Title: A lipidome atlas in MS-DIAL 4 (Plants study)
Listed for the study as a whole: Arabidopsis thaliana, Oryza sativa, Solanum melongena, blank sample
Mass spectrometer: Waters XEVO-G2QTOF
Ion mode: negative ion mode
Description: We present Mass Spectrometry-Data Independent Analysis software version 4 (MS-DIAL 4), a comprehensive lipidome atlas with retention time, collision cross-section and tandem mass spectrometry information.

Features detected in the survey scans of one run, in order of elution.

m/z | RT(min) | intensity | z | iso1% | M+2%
195.810 | 7.94 | 4.4e2 | - | - | -
160.891 | 7.94 | 3.6e2 | - | - | -
959.752 | 7.95 | 5.4e2 | - | - | -
969.786 | 7.96 | 6.6e2 | - | - | -
159.979 | 7.96 | 6.2e2 | - | - | -
156.985 | 7.96 | 2.6e2 | - | - | -
951.527 | 7.97 | 5.3e2 | - | - | -
961.766 | 7.97 | 4.4e2 | - | - | -
199.808 | 7.97 | 2.8e2 | - | - | -
121.040 | 7.97 | 2.5e2 | - | - | -
178.058 | 7.97 | 2.5e2 | - | - | -
122.033 | 7.97 | 2.5e2 | - | - | -
146.882 | 7.98 | 2.4e2 | - | - | -
226.903 | 7.99 | 3.2e2 | - | - | -
693.451 | 7.99 | 4.1e2 | - | - | -
952.518 | 7.99 | 3.9e2 | - | - | -
670.457 | 7.99 | 3.7e2 | - | - | -
125.038 | 7.99 | 3.5e2 | - | - | -
694.459 | 7.99 | 3.2e2 | - | - | -
148.051 | 8.00 | 3.4e2 | - | - | -
134.037 | 8.01 | 4.4e2 | - | - | -
112.986 | 8.01 | 4.3e2 | - | - | -
983.785 | 8.01 | 3.7e2 | - | - | -
693.462 | 8.01 | 4.1e2 | - | - | -
983.802 | 8.01 | 2.9e2 | - | - | -
106.041 | 8.02 | 4.9e2 | - | - | -
136.053 | 8.02 | 4.2e2 | - | - | -
673.486 | 8.02 | 3.1e2 | - | - | -
127.053 | 8.02 | 2.7e2 | - | - | -
142.883 | 8.02 | 4.5e2 | - | - | -
322.716 | 8.02 | 3.9e2 | - | - | -
199.806 | 8.02 | 3.2e2 | - | - | -
1118.889 | 8.02 | 4.8e2 | - | - | -
137.037 | 8.02 | 4.5e2 | - | - | -
121.031 | 8.02 | 2.5e2 | - | - | -
159.975 | 8.03 | 6.1e2 | - | - | -
974.787 | 8.03 | 3.0e2 | - | - | -
182.839 | 8.03 | 2.7e2 | - | - | -
156.981 | 8.03 | 2.4e2 | - | - | -
1117.891 | 8.04 | 6.5e2 | - | - | -
